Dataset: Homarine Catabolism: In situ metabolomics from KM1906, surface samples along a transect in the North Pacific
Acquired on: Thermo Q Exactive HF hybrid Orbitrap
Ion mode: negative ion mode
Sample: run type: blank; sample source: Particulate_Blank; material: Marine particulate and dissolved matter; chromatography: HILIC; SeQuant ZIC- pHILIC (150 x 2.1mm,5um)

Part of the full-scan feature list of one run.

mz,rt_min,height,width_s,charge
134.987,1.46,5.2e4,5,-
79.956,1.46,3.9e4,11,-
168.989,1.48,1.8e5,6,-
227.201,1.48,1.6e5,122,-
197.154,1.48,1.4e5,9,-
212.979,1.48,9.6e4,6,-
251.096,1.48,7.4e4,5,-
277.145,1.48,6.3e4,16,-
123.487,1.48,4.2e4,22,-
309.171,1.49,3.1e5,9,1
248.080,1.49,1.3e5,16,-
221.154,1.49,9.6e4,16,-
277.181,1.49,8.8e4,8,-
241.217,1.49,6.5e4,16,-
207.139,1.49,6.1e4,8,-
241.145,1.51,1.8e5,7,-
165.040,1.51,5.4e4,11,-
249.150,1.53,9.9e4,10,-
272.883,1.53,9.8e4,34,-
93.044,1.53,4.0e4,6,-
213.186,1.54,6.9e4,6,-
128.034,1.54,4.7e4,8,-
185.154,1.56,2.7e5,9,-
215.165,1.56,6.6e4,19,-
138.940,1.56,4.5e4,14,-
61.001,1.57,2.6e5,19,-
162.982,1.57,2.4e5,7,-
118.991,1.57,2.0e5,6,-
75.993,1.59,7.3e4,52,-
326.188,1.59,6.9e4,41,-
141.000,1.60,2.5e5,32,-
209.095,1.60,1.7e5,7,-
209.154,1.60,1.0e5,8,-
148.112,1.60,9.0e4,26,-
187.133,1.62,1.6e5,8,-
212.018,1.62,1.5e5,37,-
253.145,1.62,1.3e5,10,-
163.061,1.62,8.9e4,27,-
292.192,1.62,7.6e4,44,-
229.145,1.62,7.2e4,10,-
201.149,1.62,7.2e4,9,-
118.040,1.62,6.0e4,16,-
213.149,1.64,7.4e4,13,-
135.035,1.64,7.2e4,19,-
151.039,1.64,6.5e4,28,-
265.157,1.64,6.2e4,51,-
227.307,1.65,1.0e5,11,-
155.107,1.65,6.7e4,15,-
134.972,1.65,6.0e4,21,-
212.131,1.67,1.4e5,23,-
336.899,1.67,1.3e5,20,-
188.092,1.67,6.4e4,23,-
215.082,1.67,6.2e4,14,-
63.961,1.67,6.1e4,14,-
283.630,1.67,4.7e4,6,-
72.992,1.68,8.0e4,24,-
227.057,1.68,5.6e4,32,-
165.040,1.70,1.2e5,10,-
201.113,1.70,9.6e4,55,-
177.091,1.70,8.9e4,12,-
129.055,1.70,6.5e4,7,-
61.017,1.72,2.8e5,4,-
199.134,1.72,6.7e4,9,-
184.937,1.72,6.2e4,20,-
87.008,1.72,4.5e4,8,-
159.102,1.73,1.7e5,8,-
241.217,1.73,7.0e4,24,-
148.051,1.73,6.0e4,7,-
185.118,1.75,9.2e4,17,-
109.040,1.76,2.4e5,8,-
82.040,1.76,1.7e5,10,-
132.056,1.76,1.4e5,19,-
92.024,1.76,1.1e5,5,-
145.051,1.76,9.5e4,5,-
233.924,1.76,6.2e4,18,-
257.925,1.76,5.2e4,28,-
305.082,1.78,9.2e4,9,-
123.901,1.78,7.4e4,87,-
471.943,1.78,6.2e4,8,-
111.019,1.78,4.8e4,8,-
227.129,1.78,4.6e4,7,-
114.935,1.79,2.2e5,19,-
188.092,1.79,5.1e4,20,-
196.170,1.81,8.3e4,10,-
257.140,1.81,7.2e4,11,-
312.172,1.81,6.2e4,22,-
215.083,1.81,5.7e4,5,-
196.024,1.81,5.7e4,4,-
61.036,1.83,5.1e4,18,-
89.042,1.83,4.8e4,5,-
114.935,1.84,2.2e5,13,-
165.018,1.84,7.3e4,24,-
138.940,1.84,4.7e4,15,-
170.027,1.84,4.5e4,16,-
63.961,1.84,3.9e4,14,-
185.027,1.86,7.2e4,6,-
380.977,1.87,8.2e4,5,-
87.002,1.87,7.5e4,5,-
337.331,1.87,7.1e4,39,-
171.102,1.89,2.3e5,20,-
145.086,1.89,1.4e5,8,-
112.984,1.89,1.3e5,4,-
227.302,1.90,8.6e4,33,-
163.076,1.92,3.0e5,8,-
107.049,1.92,5.4e4,14,-
179.034,1.95,1.5e5,7,-
127.075,1.95,6.1e4,11,-
117.928,1.95,5.5e4,10,-
474.286,1.98,6.1e4,44,-
277.145,1.98,4.5e4,11,-
234.921,1.98,4.3e4,8,-
61.017,2.00,3.2e5,7,-
211.912,2.00,2.3e5,6,-
155.070,2.00,1.2e5,10,-
94.931,2.00,8.2e4,21,-
149.076,2.00,8.0e4,5,-
228.160,2.00,7.5e4,10,-
212.235,2.01,1.4e5,6,-
61.969,2.01,5.4e4,6,-
199.061,2.01,5.3e4,12,-
137.986,2.01,4.1e4,8,-
129.055,2.03,1.4e5,7,-
180.033,2.03,7.4e4,8,-
91.029,2.05,3.0e5,8,-
92.024,2.05,2.7e5,5,-
145.051,2.05,2.5e5,4,-
68.013,2.05,2.4e5,4,-
136.051,2.05,2.2e5,5,-
81.045,2.05,2.1e5,5,-
121.051,2.05,2.0e5,5,-
163.062,2.05,1.9e5,4,-
183.102,2.05,1.9e5,8,-
65.013,2.05,1.8e5,6,-
154.086,2.05,1.6e5,124,-
107.024,2.05,1.4e5,5,-
134.035,2.05,1.4e5,5,-
124.050,2.05,1.3e5,5,-
110.035,2.05,1.3e5,6,-
65.997,2.05,1.0e5,8,-
111.019,2.05,8.5e4,35,-
142.099,2.05,6.7e4,10,-
114.019,2.05,6.2e4,6,-
122.071,2.05,5.1e4,16,-
149.060,2.06,5.5e4,6,-
72.992,2.06,5.0e4,19,-
138.019,2.08,1.8e5,6,-
358.881,2.08,4.4e4,13,-
301.202,2.09,9.4e4,10,-
63.991,2.09,6.1e4,8,-
184.937,2.09,5.1e4,9,-
174.961,2.09,4.0e4,8,-
276.932,2.09,3.9e4,10,-
125.076,2.11,1.7e5,10,-
150.096,2.11,1.1e5,10,-
169.086,2.11,6.9e4,17,-
61.017,2.12,2.7e5,18,-
212.240,2.12,1.1e5,16,-
248.767,2.12,4.4e4,6,-
114.935,2.15,2.4e5,12,-
411.090,2.15,6.0e4,16,-
91.029,2.17,2.7e5,7,-
82.040,2.17,2.5e5,6,-
136.051,2.17,2.2e5,5,-
65.013,2.17,1.9e5,10,-
81.045,2.17,1.8e5,5,-
124.051,2.17,1.6e5,7,-
134.035,2.17,1.3e5,7,-
163.062,2.17,1.2e5,6,-
111.055,2.17,1.0e5,6,-
148.051,2.17,1.0e5,7,-
110.035,2.17,8.4e4,7,-
150.066,2.17,7.7e4,7,-
114.019,2.17,7.4e4,6,-
74.024,2.17,6.0e4,8,-
195.905,2.17,5.8e4,23,-
135.044,2.19,2.8e5,6,-
173.118,2.19,1.3e5,6,-
214.145,2.19,1.1e5,6,-
197.061,2.19,8.6e4,4,-
125.060,2.19,7.7e4,22,-
149.000,2.19,7.7e4,4,-
241.217,2.19,5.3e4,11,-
117.928,2.19,4.6e4,10,-
201.076,2.19,4.3e4,8,-
82.029,2.20,1.3e5,11,-
99.019,2.20,6.7e4,27,-
331.090,2.20,4.4e4,6,-
61.036,2.20,3.8e4,8,-
157.086,2.22,1.7e5,10,-
92.020,2.22,1.5e5,5,-
93.000,2.22,1.3e5,4,-
93.018,2.22,1.2e5,4,-
187.061,2.22,4.1e4,13,-
163.076,2.23,2.0e5,10,-
143.070,2.23,1.4e5,9,-
199.097,2.23,1.4e5,8,-
169.086,2.23,1.0e5,6,-
127.075,2.23,9.3e4,8,-
173.081,2.23,8.9e4,6,-
181.086,2.23,7.6e4,13,-
166.080,2.23,7.3e4,5,-
135.091,2.23,6.6e4,7,-
159.102,2.25,2.2e5,4,-
349.101,2.25,1.7e5,3,-
139.092,2.25,1.5e5,5,-
285.121,2.25,1.1e5,6,-
185.081,2.25,6.9e4,7,-
145.086,2.25,6.7e4,6,-
87.008,2.25,6.2e4,44,-
113.023,2.25,6.1e4,4,-
107.049,2.25,6.0e4,14,-
383.011,2.26,2.3e5,4,-
312.171,2.26,1.1e5,15,-
99.044,2.26,6.6e4,38,-
121.075,2.28,1.7e5,6,-
317.111,2.28,1.6e5,10,-
187.097,2.28,1.5e5,27,-
243.160,2.28,1.3e5,6,-
471.943,2.28,1.3e5,10,-
75.993,2.28,1.2e5,20,-
212.016,2.29,1.1e5,20,-
164.035,2.29,6.8e4,61,-
313.072,2.29,5.6e4,4,-
93.019,2.31,7.9e4,17,-
180.958,2.31,7.7e4,36,-
170.082,2.31,5.7e4,9,-
61.001,2.32,2.6e5,32,-
171.066,2.32,1.3e5,6,-
140.965,2.32,1.3e5,32,-
114.935,2.32,1.2e5,6,-
227.298,2.32,9.0e4,32,-
96.008,2.32,8.3e4,31,-
114.019,2.32,6.1e4,20,-
189.077,2.32,5.9e4,11,-
63.961,2.32,5.4e4,19,-
90.970,2.34,3.0e5,26,-
145.051,2.34,2.4e5,10,-
120.056,2.34,2.3e5,6,-
68.013,2.34,2.2e5,4,-
123.055,2.34,1.9e5,5,-
105.045,2.34,1.6e5,6,-
65.997,2.34,1.4e5,4,-
110.035,2.34,1.1e5,15,-
95.024,2.34,1.1e5,12,-
159.066,2.34,1.0e5,6,-
107.024,2.34,9.8e4,18,-
133.991,2.34,7.1e4,13,-
188.092,2.34,6.8e4,48,-
137.035,2.34,4.9e4,10,-
117.055,2.34,4.6e4,16,-
132.983,2.36,1.1e5,23,-
178.528,2.36,7.5e4,11,-
76.990,2.37,1.2e5,36,-
134.960,2.39,2.1e5,38,-
95.975,2.40,1.4e5,132,-
212.132,2.40,1.1e5,60,-
122.024,2.40,5.3e4,10,-
72.992,2.42,6.2e4,33,-
117.928,2.42,4.0e4,6,-
173.957,2.43,2.7e5,59,1
114.935,2.43,2.1e5,6,-
174.954,2.43,1.8e5,36,-
121.051,2.43,1.0e5,11,-
186.113,2.43,9.7e4,6,-
156.943,2.43,9.6e4,17,-
148.051,2.43,7.9e4,13,-
115.003,2.43,7.5e4,127,-
233.924,2.43,6.7e4,57,-
122.966,2.43,6.3e4,56,-
135.035,2.43,5.1e4,24,-
560.875,2.45,8.3e4,15,-
276.932,2.45,5.0e4,7,-
158.016,2.45,4.2e4,5,-
234.921,2.48,6.5e4,13,-
134.972,2.48,5.7e4,23,-
370.869,2.48,4.5e4,8,-
137.986,2.48,4.3e4,9,-
107.043,2.49,5.7e4,12,-
215.083,2.49,5.1e4,16,-
114.935,2.51,2.9e5,11,-
71.013,2.51,5.8e4,41,-
116.933,2.52,1.4e5,39,-
117.055,2.52,4.7e4,8,-
310.902,2.54,2.1e5,129,-
292.892,2.54,1.7e5,114,-
100.984,2.54,1.7e5,127,-
125.899,2.54,4.3e4,13,-
339.904,2.55,1.6e5,18,-
81.045,2.57,8.1e4,6,-
63.961,2.57,4.9e4,28,-
253.217,2.57,4.3e4,7,-
298.957,2.59,1.2e5,17,-
376.934,2.59,1.2e5,18,-
248.080,2.59,6.1e4,22,-
98.955,2.59,6.0e4,18,-
151.039,2.60,1.1e5,43,-
269.249,2.60,6.4e4,40,-
123.493,2.60,4.8e4,60,-
326.188,2.62,6.0e4,21,-
94.931,2.62,4.4e4,9,-
127.003,2.63,4.2e4,9,-
118.917,2.65,5.3e4,28,-
311.902,2.65,5.2e4,13,-
114.935,2.66,2.9e5,6,-
227.057,2.66,5.8e4,15,-
227.293,2.68,8.5e4,30,-
157.086,2.68,5.3e4,43,-
61.017,2.69,2.1e5,25,-
211.912,2.69,1.2e5,14,-
212.937,2.69,5.4e4,31,-
215.082,2.69,5.0e4,7,-
107.024,2.69,4.4e4,8,-
87.008,2.71,5.5e4,33,-
136.051,2.72,8.9e4,20,-
212.134,2.72,7.5e4,7,-
140.009,2.74,1.6e5,27,-
185.154,2.74,4.0e4,7,-
82.029,2.75,1.5e5,6,-
105.045,2.75,9.2e4,18,-
337.331,2.75,7.3e4,42,-
111.019,2.75,3.9e4,6,-
109.040,2.77,2.7e5,6,-
298.914,2.77,5.3e4,15,-
114.935,2.79,2.1e5,14,-
128.034,2.79,6.0e4,56,-
155.946,2.80,1.2e5,50,-
117.928,2.80,4.3e4,8,-
94.931,2.83,4.1e4,6,-
91.029,2.85,2.3e5,6,-
171.066,2.85,5.0e4,5,-
128.053,2.88,8.4e4,29,-
107.035,2.89,2.7e5,7,-
65.013,2.89,1.3e5,5,-
81.045,2.89,9.9e4,14,-
111.055,2.89,5.8e4,7,-
259.921,2.89,3.9e4,7,-
150.066,2.91,1.0e5,21,-
148.051,2.91,8.3e4,7,-
276.932,2.91,5.5e4,24,-
61.036,2.91,4.6e4,6,-
95.984,2.92,4.2e4,6,-
169.040,2.94,5.4e4,6,-
211.912,2.96,1.7e5,6,-
94.931,2.96,6.6e4,9,-
269.249,2.97,8.3e4,39,-
184.937,2.97,6.9e4,48,-
221.154,3.00,9.4e4,82,-
130.057,3.02,5.9e4,10,-
298.914,3.02,4.5e4,8,-
123.497,3.02,4.1e4,6,-
473.283,3.03,2.0e5,277,-
212.017,3.03,1.2e5,77,-
286.912,3.05,1.7e5,127,-
111.019,3.05,5.5e4,41,-
61.017,3.06,2.5e5,5,-
248.080,3.06,8.0e4,21,-
61.036,3.06,5.4e4,17,-
219.175,3.06,4.8e4,8,-
227.057,3.06,4.6e4,11,-
133.991,3.08,3.0e5,21,-
411.090,3.08,6.2e4,11,-
72.992,3.08,4.9e4,12,-
198.954,3.09,9.9e4,22,-
93.019,3.09,9.6e4,6,-
71.013,3.09,8.2e4,10,-
132.056,3.11,3.2e5,6,-
91.029,3.11,3.0e5,6,-
77.968,3.11,2.5e5,363,-
120.056,3.11,2.1e5,8,-
82.040,3.11,1.9e5,5,-
145.051,3.11,1.7e5,4,-
471.943,3.11,1.6e5,15,-
300.979,3.11,1.6e5,5,-
130.040,3.11,1.5e5,6,-
118.040,3.11,1.5e5,9,-
121.051,3.11,1.4e5,8,-
82.029,3.11,1.4e5,5,-
123.055,3.11,1.4e5,12,-
171.066,3.11,1.1e5,14,-
131.035,3.11,1.1e5,6,-
81.045,3.11,1.1e5,8,-
134.035,3.11,1.0e5,12,-
148.051,3.11,9.7e4,11,-
99.019,3.11,9.2e4,9,-
157.051,3.11,9.1e4,11,-
133.051,3.11,8.7e4,7,-
175.062,3.11,6.8e4,5,-
107.024,3.11,6.2e4,12,-
285.270,3.11,5.7e4,10,-
96.056,3.11,5.7e4,6,-
159.066,3.11,5.5e4,6,-
560.875,3.11,5.2e4,6,-
317.111,3.11,5.1e4,17,-
86.024,3.13,1.8e5,15,-
65.997,3.13,1.8e5,5,-
68.013,3.13,1.4e5,14,-
227.292,3.13,7.3e4,17,-
128.034,3.13,7.1e4,24,-
110.035,3.13,7.1e4,9,-
164.034,3.13,6.3e4,45,-
